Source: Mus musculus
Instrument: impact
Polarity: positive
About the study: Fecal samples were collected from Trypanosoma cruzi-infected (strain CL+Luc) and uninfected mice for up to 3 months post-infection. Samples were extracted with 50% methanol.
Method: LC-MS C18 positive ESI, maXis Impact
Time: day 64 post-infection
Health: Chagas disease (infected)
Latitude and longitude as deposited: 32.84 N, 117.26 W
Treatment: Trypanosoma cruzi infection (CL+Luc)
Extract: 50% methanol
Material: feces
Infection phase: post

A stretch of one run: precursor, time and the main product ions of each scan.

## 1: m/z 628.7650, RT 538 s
Dominant, >50%: 117.098 / 133.091 / 175.139 / 389.252 / 447.295 / 625.403 / 625.744 | Intermediate, 15-50%: 87.050 / 89.067 / 157.128 / 177.118 / 233.180 / 377.219 / 419.259 / 505.334 / 563.374 / 626.075 / 626.412

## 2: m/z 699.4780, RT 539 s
Dominant, >50%: 699.479 | Minor, <15%: 117.098 / 157.110 / 157.126 / 175.138 / 186.129 / 233.180 / 331.212 / 371.242 / 389.254 / 447.295 / 448.295 / 505.336 / 506.342 / 563.378 / 564.383 / 621.420 / 679.462

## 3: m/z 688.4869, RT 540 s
Dominant, >50%: 115.081 / 117.098 / 175.139 / 389.250 / 447.293 / 505.339 / 563.379 | Intermediate, 15-50%: 99.088 / 133.091 / 157.128 / 177.116 / 233.180 / 313.204 / 331.209 / 506.339 / 621.418 / 634.429 / 679.466

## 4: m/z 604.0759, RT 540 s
Dominant, >50%: 600.730 / 601.069 / 601.398 | Intermediate, 15-50%: 117.096 / 175.137 / 389.252 / 447.294 / 505.337 / 601.737 | Minor, <15%: 87.051 / 157.128 / 313.199 / 319.140 / 331.211 / 371.245 / 432.258 / 563.372 / 602.074

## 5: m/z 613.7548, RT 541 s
Dominant, >50%: 117.096 / 611.391 / 611.892 | Intermediate, 15-50%: 89.066 / 115.081 / 133.092 / 157.127 / 175.138 / 233.180 / 331.213 / 389.253 / 447.298 / 505.331 / 563.371 / 581.348 / 610.739 / 611.068 | Minor, <15%: 87.049

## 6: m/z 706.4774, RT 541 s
Dominant, >50%: 117.097 / 133.092 / 175.137 | Intermediate, 15-50%: 87.052 / 99.087 / 115.081 / 144.083 / 157.127 / 177.118 / 233.180 / 447.292 / 505.334 / 648.772 / 649.108 / 667.417 / 670.456 / 703.461 / 703.792

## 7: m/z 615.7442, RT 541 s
Dominant, >50%: 615.740 | Minor, <15%: 89.067 / 99.087 / 115.080 / 117.097 / 133.092 / 175.138 / 233.179 / 313.203 / 349.187 / 371.241 / 389.253 / 447.293 / 505.330 / 563.372 / 581.348 / 613.384 / 613.718

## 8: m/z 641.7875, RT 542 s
Dominant, >50%: 639.412 / 639.747 / 640.080 | Intermediate, 15-50%: 117.098 / 175.137 / 389.252 / 447.293 / 505.335 / 563.380 | Minor, <15%: 87.052 / 133.092 / 157.127 / 177.117 / 313.201 / 433.261 / 611.362 / 615.737 / 621.417

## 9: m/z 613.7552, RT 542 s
Dominant, >50%: 117.098 / 175.138 / 389.255 / 447.293 / 505.333 / 563.376 / 611.391 / 611.892 | Intermediate, 15-50%: 99.087 / 133.092 / 177.118 / 233.178 / 331.212 / 349.188 / 407.226 / 418.262 / 523.310 / 581.350

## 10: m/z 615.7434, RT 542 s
Dominant, >50%: 615.741 | Intermediate, 15-50%: 447.292 | Minor, <15%: 89.067 / 99.088 / 117.097 / 157.109 / 175.139 / 233.179 / 313.202 / 331.210 / 349.187 / 389.251 / 418.258 / 448.296 / 505.331 / 563.373 / 581.352 / 612.720

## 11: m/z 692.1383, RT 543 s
Dominant, >50%: 117.097 / 133.092 / 175.138 | Intermediate, 15-50%: 99.087 / 115.081 / 157.128 / 177.117 / 233.181 / 389.252 / 447.292 / 505.331 / 563.378 / 621.419 / 679.463 / 688.442 / 688.784 / 689.119 / 689.451

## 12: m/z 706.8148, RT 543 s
Dominant, >50%: 99.087 / 117.098 / 133.092 / 175.138 | Intermediate, 15-50%: 87.052 / 89.066 / 157.128 / 177.117 / 233.179 / 447.294 / 505.333 / 563.375 / 648.770 / 649.107 / 649.432 / 670.466 / 703.458 / 703.794

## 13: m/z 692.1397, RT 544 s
Dominant, >50%: 117.097 / 133.091 / 175.140 / 389.256 | Intermediate, 15-50%: 89.067 / 99.087 / 157.129 / 177.118 / 233.179 / 447.295 / 505.335 / 563.382 / 621.422 / 679.459 / 688.450 / 688.781 / 689.115 / 689.454

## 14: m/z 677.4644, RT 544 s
Dominant, >50%: 117.097 / 133.092 / 674.108 / 674.444 | Intermediate, 15-50%: 87.051 / 89.067 / 99.087 / 115.081 / 157.128 / 175.138 / 177.118 / 233.180 / 405.251 / 447.290 / 579.373 / 637.413 / 674.777 / 675.109

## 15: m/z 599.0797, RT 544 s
Dominant, >50%: 117.098 / 389.254 / 421.244 / 447.294 / 505.339 / 563.378 / 595.368 | Intermediate, 15-50%: 87.051 / 115.081 / 133.092 / 175.138 / 233.180 / 305.160 / 313.203 / 331.213 / 363.203 / 454.283 / 596.380

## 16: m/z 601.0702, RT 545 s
Dominant, >50%: 601.067 | Minor, <15%: 89.066 / 99.087 / 117.097 / 133.093 / 157.111 / 175.138 / 186.130 / 305.156 / 313.200 / 331.214 / 363.200 / 389.252 / 447.297 / 454.283 / 505.335 / 563.378 / 595.367

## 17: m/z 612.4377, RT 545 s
Dominant, >50%: 447.292 / 610.062 / 610.398 / 610.732 | Intermediate, 15-50%: 117.097 / 133.092 / 175.139 / 313.201 / 349.186 / 389.253 / 407.224 / 418.254 / 448.304 / 505.334 / 523.312 / 563.379 / 581.352 | Minor, <15%: 360.214

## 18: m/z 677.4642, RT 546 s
Dominant, >50%: 99.087 / 117.097 / 133.092 / 175.139 / 674.446 | Intermediate, 15-50%: 87.051 / 89.067 / 115.082 / 157.128 / 177.117 / 349.190 / 393.214 / 405.253 / 419.263 / 447.293 / 505.337 / 563.381 / 674.112

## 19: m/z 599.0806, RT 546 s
Dominant, >50%: 117.097 / 175.139 / 331.213 / 389.254 / 447.295 / 505.338 / 563.380 / 595.371 / 595.722 / 596.056 / 596.387 | Intermediate, 15-50%: 133.092 / 177.118 / 425.263 / 479.284 / 483.310 / 512.325 / 537.326

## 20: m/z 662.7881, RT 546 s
Dominant, >50%: 99.088 / 117.098 / 133.092 / 175.138 / 447.286 / 659.441 / 659.770 / 660.101 | Intermediate, 15-50%: 89.067 / 115.081 / 144.083 / 157.128 / 177.118 / 233.180 / 389.252 / 463.288 / 505.338 / 651.426

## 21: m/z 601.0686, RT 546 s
Dominant, >50%: 601.066 | Minor, <15%: 117.097 / 133.092 / 175.137 / 177.121 / 233.179 / 313.208 / 331.212 / 363.201 / 389.255 / 447.296 / 448.298 / 505.333 / 506.339 / 512.330 / 537.328 / 563.376 / 595.367

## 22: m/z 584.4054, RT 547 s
Dominant, >50%: 117.097 / 175.138 / 389.252 / 447.296 / 505.337 | Intermediate, 15-50%: 313.201 / 319.177 / 331.213 / 377.217 / 448.298 / 461.295 / 493.301 / 506.341 / 551.344 / 563.379 / 581.386 / 582.376 / 582.874

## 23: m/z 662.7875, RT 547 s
Dominant, >50%: 117.098 / 133.093 / 175.138 / 447.292 | Intermediate, 15-50%: 87.051 / 89.067 / 99.087 / 115.081 / 157.127 / 177.118 / 233.179 / 389.253 / 419.265 / 505.339 / 659.434 / 659.766 / 660.105 / 660.435

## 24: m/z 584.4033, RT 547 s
Dominant, >50%: 117.097 / 175.138 / 389.254 / 447.296 / 505.337 | Intermediate, 15-50%: 313.201 / 319.175 / 331.212 / 371.243 / 377.217 / 432.273 / 435.259 / 448.297 / 461.289 / 493.306 / 563.378 / 581.379 / 582.364

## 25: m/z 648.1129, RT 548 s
Dominant, >50%: 117.097 / 644.755 / 645.091 / 645.425 | Intermediate, 15-50%: 99.087 / 115.082 / 133.092 / 157.128 / 175.137 / 233.179 / 363.202 / 389.256 / 405.248 / 447.294 / 477.305 / 505.332 / 535.345 / 645.767

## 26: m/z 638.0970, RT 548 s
Dominant, >50%: 634.752 / 635.089 / 635.423 | Intermediate, 15-50%: 117.097 / 175.138 / 389.254 / 447.293 / 635.758 | Minor, <15%: 87.052 / 99.088 / 115.083 / 133.091 / 157.129 / 363.165 / 505.337 / 563.378 / 621.423 / 636.087

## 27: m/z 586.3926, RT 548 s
Dominant, >50%: 586.389 | Minor, <15%: 117.098 / 133.093 / 157.128 / 175.139 / 233.179 / 301.158 / 313.201 / 331.212 / 374.228 / 389.253 / 432.275 / 447.296 / 448.298 / 490.310 / 505.334 / 563.378 / 584.635

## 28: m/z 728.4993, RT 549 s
Dominant, >50%: 728.500 | Minor, <15%: 99.088 / 117.097 / 157.109 / 157.128 / 175.139 / 186.130 / 233.179 / 313.203 / 331.212 / 389.253 / 447.295 / 448.300 / 505.336 / 563.377 / 564.378 / 621.420 / 679.461

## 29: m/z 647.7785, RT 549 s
Dominant, >50%: 117.098 / 133.092 / 175.138 / 447.292 / 505.334 / 644.755 / 645.089 | Intermediate, 15-50%: 89.067 / 99.088 / 115.081 / 157.127 / 177.117 / 233.180 / 313.203 / 389.253 / 563.379 / 621.422 / 645.429

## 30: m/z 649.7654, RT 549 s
Dominant, >50%: 649.764 | Minor, <15%: 87.051 / 89.067 / 117.097 / 133.092 / 175.138 / 177.117 / 233.178 / 389.253 / 393.214 / 433.278 / 447.293 / 505.337 / 563.374 / 621.419 / 646.742 / 647.076 / 647.423

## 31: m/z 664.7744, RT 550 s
Dominant, >50%: 664.775 | Intermediate, 15-50%: 117.098 / 447.295 / 505.338 | Minor, <15%: 133.092 / 157.127 / 166.096 / 175.138 / 331.213 / 389.253 / 404.244 / 437.238 / 491.309 / 520.326 / 549.351 / 563.377 / 607.401 / 621.419

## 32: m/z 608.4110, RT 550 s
Dominant, >50%: 117.097 / 175.137 / 389.254 / 447.295 / 505.336 / 605.397 / 605.736 | Intermediate, 15-50%: 186.130 / 233.180 / 331.213 / 333.159 / 391.197 / 497.303 / 506.343 / 563.374 / 565.319 / 606.072 / 606.391

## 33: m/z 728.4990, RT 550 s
Dominant, >50%: 728.498 | Minor, <15%: 99.087 / 117.097 / 157.110 / 157.126 / 175.138 / 186.130 / 233.178 / 313.201 / 331.212 / 389.253 / 447.294 / 448.299 / 505.336 / 563.378 / 564.380 / 621.420 / 679.461

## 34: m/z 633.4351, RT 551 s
Dominant, >50%: 117.097 / 133.092 / 157.127 / 175.138 / 447.294 / 505.335 / 563.377 / 630.081 / 630.418 / 631.908 | Intermediate, 15-50%: 87.051 / 177.118 / 349.187 / 389.249 / 581.351 / 593.387 / 621.418 / 630.748

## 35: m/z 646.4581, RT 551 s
Dominant, >50%: 117.098 / 175.139 / 389.250 / 447.295 / 505.335 / 563.378 / 621.419 / 644.084 / 644.420 / 644.756 | Intermediate, 15-50%: 115.081 / 133.091 / 233.179 / 313.203 / 393.211 / 567.337 / 625.372 / 643.413

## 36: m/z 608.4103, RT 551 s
Dominant, >50%: 605.401 / 605.736 | Intermediate, 15-50%: 87.051 / 103.046 / 117.097 / 175.139 / 186.130 / 313.200 / 371.243 / 389.254 / 447.295 / 449.237 / 505.334 / 563.378 / 606.070 / 606.400 | Minor, <15%: 233.181 / 390.259

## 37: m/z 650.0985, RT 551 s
Dominant, >50%: 650.099 | Intermediate, 15-50%: 389.254 / 447.294 | Minor, <15%: 117.097 / 133.091 / 144.084 / 175.138 / 313.200 / 331.211 / 371.246 / 393.214 / 451.254 / 469.293 / 498.311 / 505.333 / 563.379 / 621.417 / 625.378

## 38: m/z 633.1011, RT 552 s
Dominant, >50%: 117.097 / 133.092 / 175.138 / 389.251 / 447.292 / 505.332 / 563.376 / 630.083 | Intermediate, 15-50%: 87.051 / 99.086 / 177.117 / 233.180 / 313.202 / 331.210 / 349.186 / 407.223 / 581.354 / 630.411

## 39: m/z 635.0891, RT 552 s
Dominant, >50%: 635.087 | Minor, <15%: 89.067 / 117.097 / 133.091 / 175.138 / 233.180 / 313.202 / 331.209 / 349.187 / 389.252 / 418.256 / 447.294 / 505.331 / 563.373 / 581.348 / 621.416 / 632.155 / 632.408

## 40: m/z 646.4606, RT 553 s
Dominant, >50%: 644.084 / 644.419 / 644.754 | Intermediate, 15-50%: 115.081 / 117.097 / 133.091 / 157.128 / 175.138 / 233.180 / 313.204 / 331.210 / 389.253 / 393.214 / 447.293 / 505.334 / 563.379 / 567.332 / 621.417

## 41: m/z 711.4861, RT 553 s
Dominant, >50%: 117.097 / 133.092 / 175.138 / 708.129 / 708.467 | Intermediate, 15-50%: 89.066 / 99.087 / 115.081 / 157.127 / 177.118 / 233.179 / 377.216 / 435.259 / 449.272 / 477.303 / 653.431 / 681.439 / 708.800

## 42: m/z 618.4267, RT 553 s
Dominant, >50%: 117.096 / 175.138 / 389.255 / 447.293 / 615.408 / 615.743 | Intermediate, 15-50%: 99.086 / 115.082 / 133.093 / 157.108 / 157.128 / 177.118 / 233.177 / 331.211 / 421.241 / 505.336 / 563.373 / 616.078

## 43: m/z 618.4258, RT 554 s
Dominant, >50%: 117.097 / 133.091 / 175.138 / 389.252 / 447.294 / 505.336 / 563.376 / 615.744 | Intermediate, 15-50%: 99.087 / 157.127 / 177.117 / 186.127 / 233.179 / 313.203 / 331.212 / 448.297 / 595.368 / 615.410

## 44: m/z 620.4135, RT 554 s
Dominant, >50%: 620.412 | Minor, <15%: 99.087 / 115.082 / 117.097 / 133.092 / 157.108 / 175.138 / 313.202 / 331.210 / 389.253 / 421.241 / 425.263 / 447.294 / 454.284 / 505.336 / 563.376 / 564.383 / 595.368

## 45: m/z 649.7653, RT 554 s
Dominant, >50%: 649.763 | Intermediate, 15-50%: 447.293 | Minor, <15%: 117.097 / 133.091 / 157.129 / 175.138 / 313.201 / 331.211 / 382.228 / 389.250 / 393.209 / 440.272 / 505.336 / 563.378 / 567.335 / 621.418 / 625.381 / 647.729

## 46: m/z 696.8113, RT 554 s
Dominant, >50%: 99.087 / 115.082 / 117.098 / 133.092 / 175.138 / 177.116 / 693.453 / 693.789 / 694.125 | Intermediate, 15-50%: 87.051 / 89.066 / 157.129 / 233.179 / 447.291 / 505.333 / 579.367 / 683.419 / 694.458

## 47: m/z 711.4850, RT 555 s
Dominant, >50%: 115.081 / 117.097 / 133.091 / 175.138 / 708.128 / 708.464 | Intermediate, 15-50%: 89.067 / 99.086 / 144.082 / 157.127 / 177.117 / 233.178 / 419.261 / 477.298 / 651.422 / 653.779 / 707.794 / 708.799

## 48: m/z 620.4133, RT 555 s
Dominant, >50%: 620.412 | Minor, <15%: 117.097 / 133.092 / 157.128 / 175.138 / 186.129 / 313.204 / 331.212 / 363.203 / 389.253 / 421.244 / 447.293 / 454.284 / 505.334 / 512.324 / 541.350 / 563.377 / 595.368

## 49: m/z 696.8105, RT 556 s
Dominant, >50%: 115.082 / 117.097 / 133.091 / 157.127 / 175.137 | Intermediate, 15-50%: 87.051 / 89.067 / 99.087 / 177.117 / 233.178 / 389.253 / 447.295 / 477.303 / 621.413 / 637.418 / 693.453 / 693.787 / 694.123

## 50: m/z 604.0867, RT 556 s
Dominant, >50%: 117.096 / 175.136 / 389.253 / 447.295 / 505.336 / 563.374 | Intermediate, 15-50%: 133.092 / 157.108 / 157.128 / 233.179 / 313.204 / 377.215 / 432.272 / 435.257 / 448.297 / 600.731 / 601.060 / 601.401

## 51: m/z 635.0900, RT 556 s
Dominant, >50%: 635.088 | Intermediate, 15-50%: 117.097 / 447.290 / 505.331 | Minor, <15%: 99.087 / 133.092 / 175.138 / 313.201 / 331.208 / 349.185 / 371.242 / 389.250 / 476.297 / 563.377 / 581.354 / 621.416 / 632.418 / 632.933

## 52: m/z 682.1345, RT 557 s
Dominant, >50%: 115.081 / 117.097 / 133.091 / 175.138 / 678.782 / 679.114 / 679.449 | Intermediate, 15-50%: 87.052 / 89.067 / 99.087 / 157.128 / 177.117 / 447.287 / 505.334 / 521.331 / 535.349 / 651.425 / 679.783

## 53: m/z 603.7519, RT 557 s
Dominant, >50%: 117.098 / 175.139 / 389.254 / 447.295 / 505.336 / 563.377 | Intermediate, 15-50%: 89.067 / 133.092 / 313.205 / 319.175 / 331.214 / 371.246 / 377.216 / 435.259 / 490.314 / 551.341 / 600.393 / 600.727

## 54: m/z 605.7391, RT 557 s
Dominant, >50%: 605.738 | Minor, <15%: 117.097 / 133.092 / 175.138 / 313.202 / 331.213 / 371.243 / 377.215 / 389.254 / 403.247 / 432.272 / 447.294 / 461.297 / 493.301 / 505.337 / 551.341 / 563.378 / 603.407

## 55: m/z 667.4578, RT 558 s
Dominant, >50%: 117.097 / 133.092 / 175.138 / 664.104 / 664.441 / 664.776 | Intermediate, 15-50%: 87.052 / 99.088 / 157.128 / 177.117 / 233.179 / 361.223 / 377.222 / 447.296 / 463.291 / 505.342 / 623.399 / 637.412

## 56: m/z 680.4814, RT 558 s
Dominant, >50%: 117.097 / 133.092 / 175.138 / 447.293 / 505.335 / 678.435 / 678.781 | Intermediate, 15-50%: 87.052 / 89.066 / 99.087 / 115.080 / 157.128 / 389.251 / 549.351 / 563.381 / 621.417 / 677.414 / 678.112

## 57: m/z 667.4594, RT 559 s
Dominant, >50%: 115.081 / 117.098 / 133.091 / 175.137 / 664.104 / 664.438 / 664.774 | Intermediate, 15-50%: 87.051 / 89.066 / 99.087 / 157.128 / 233.178 / 389.252 / 447.292 / 463.287 / 505.335 / 565.357 / 665.107

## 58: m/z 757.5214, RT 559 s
Dominant, >50%: 757.520 | Minor, <15%: 99.087 / 115.082 / 117.097 / 157.109 / 157.128 / 175.138 / 186.129 / 233.178 / 331.212 / 389.253 / 447.295 / 505.334 / 506.339 / 563.377 / 621.418 / 679.462 / 737.504

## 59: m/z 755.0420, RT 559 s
Dominant, >50%: 117.097 / 175.138 / 233.179 / 389.252 / 447.295 / 505.336 / 563.375 / 621.421 | Intermediate, 15-50%: 99.087 / 115.082 / 157.109 / 157.127 / 186.128 / 313.203 / 331.211 / 564.381 / 679.461 / 737.502

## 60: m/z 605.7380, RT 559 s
Dominant, >50%: 605.736 | Minor, <15%: 117.098 / 175.139 / 186.130 / 313.203 / 331.210 / 377.218 / 380.250 / 389.255 / 403.250 / 432.270 / 447.294 / 448.295 / 461.294 / 490.313 / 505.333 / 563.380 / 603.404

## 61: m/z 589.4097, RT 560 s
Dominant, >50%: 117.097 / 389.257 / 447.294 / 505.335 / 563.380 | Intermediate, 15-50%: 157.128 / 175.140 / 233.177 / 313.205 / 331.212 / 333.190 / 391.233 / 410.259 / 439.284 / 449.275 / 565.358 / 586.388 / 587.877

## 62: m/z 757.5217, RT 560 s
Dominant, >50%: 757.521 | Minor, <15%: 99.087 / 117.097 / 157.110 / 157.126 / 175.138 / 186.129 / 233.178 / 331.211 / 389.254 / 447.294 / 505.336 / 563.379 / 564.381 / 621.420 / 622.425 / 679.461 / 737.503

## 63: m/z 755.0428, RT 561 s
Dominant, >50%: 117.097 / 175.138 / 186.130 / 233.179 / 389.252 / 447.295 / 505.338 / 563.378 / 621.419 / 679.461 | Intermediate, 15-50%: 99.087 / 115.081 / 157.111 / 157.127 / 331.211 / 448.297 / 622.424 / 737.504

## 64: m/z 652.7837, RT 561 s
Dominant, >50%: 117.097 / 133.091 / 175.138 / 505.334 / 649.427 / 649.765 / 650.097 | Intermediate, 15-50%: 115.081 / 157.127 / 177.117 / 233.180 / 389.252 / 391.231 / 405.247 / 447.290 / 563.373 / 621.411 / 650.430

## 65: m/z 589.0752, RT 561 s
Dominant, >50%: 117.097 / 175.140 / 371.245 / 389.253 / 447.294 / 468.303 / 505.338 / 563.378 / 585.723 / 586.053 / 586.388 | Intermediate, 15-50%: 157.128 / 186.129 / 233.180 / 390.258 / 410.265 / 439.279 / 585.381

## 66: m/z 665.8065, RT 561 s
Dominant, >50%: 117.097 / 447.295 / 663.434 / 663.767 / 664.104 | Intermediate, 15-50%: 87.051 / 99.086 / 115.081 / 133.092 / 175.138 / 233.180 / 331.212 / 389.253 / 393.212 / 505.334 / 563.377 / 621.420 / 625.377

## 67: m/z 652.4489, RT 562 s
Dominant, >50%: 117.097 / 133.092 / 175.138 / 389.250 / 447.293 / 505.332 / 563.380 / 621.417 / 639.394 / 649.424 / 649.765 | Intermediate, 15-50%: 87.051 / 89.067 / 157.128 / 349.188 / 491.318 / 649.090 / 650.094

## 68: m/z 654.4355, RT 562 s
Dominant, >50%: 654.435 | Minor, <15%: 87.052 / 99.087 / 115.082 / 117.096 / 133.092 / 175.138 / 177.118 / 233.179 / 313.200 / 331.211 / 349.186 / 389.251 / 447.291 / 505.331 / 563.374 / 621.420 / 639.392

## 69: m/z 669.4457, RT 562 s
Dominant, >50%: 669.444 | Intermediate, 15-50%: 447.294 | Minor, <15%: 99.087 / 117.095 / 133.092 / 175.138 / 233.178 / 313.201 / 371.243 / 389.252 / 393.211 / 411.249 / 440.270 / 498.309 / 505.335 / 563.375 / 621.415 / 625.376

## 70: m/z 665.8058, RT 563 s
Dominant, >50%: 663.432 / 663.769 / 664.104 | Intermediate, 15-50%: 117.097 / 133.091 / 175.138 / 233.177 / 313.202 / 389.254 / 393.213 / 411.248 / 447.295 / 505.336 / 563.375 / 621.420 / 625.380 | Minor, <15%: 331.213 / 567.334

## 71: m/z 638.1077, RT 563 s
Dominant, >50%: 117.097 / 175.138 / 389.252 / 447.296 / 505.335 / 634.753 / 635.087 / 635.413 / 635.664 | Intermediate, 15-50%: 89.066 / 133.092 / 233.179 / 331.212 / 449.274 / 563.377 / 621.415 / 635.756 / 635.909

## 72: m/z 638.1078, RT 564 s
Dominant, >50%: 117.097 / 133.092 / 175.138 / 389.253 / 447.294 / 505.337 / 563.380 / 621.420 / 634.753 / 635.088 / 635.418 / 635.660 / 635.910 | Intermediate, 15-50%: 87.051 / 89.066 / 115.082 / 157.127 / 313.201

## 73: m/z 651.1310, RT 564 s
Dominant, >50%: 117.098 / 389.253 / 447.292 / 505.334 / 648.755 / 649.092 / 649.430 | Intermediate, 15-50%: 133.092 / 157.127 / 175.138 / 233.180 / 349.186 / 407.228 / 418.255 / 476.298 / 563.375 / 621.420 / 639.392

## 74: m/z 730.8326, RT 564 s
Dominant, >50%: 117.097 / 175.138 / 727.476 / 727.810 / 728.498 | Intermediate, 15-50%: 87.051 / 89.067 / 99.087 / 115.080 / 133.092 / 144.083 / 157.128 / 177.119 / 233.179 / 727.144 / 727.994 / 728.141 / 729.002
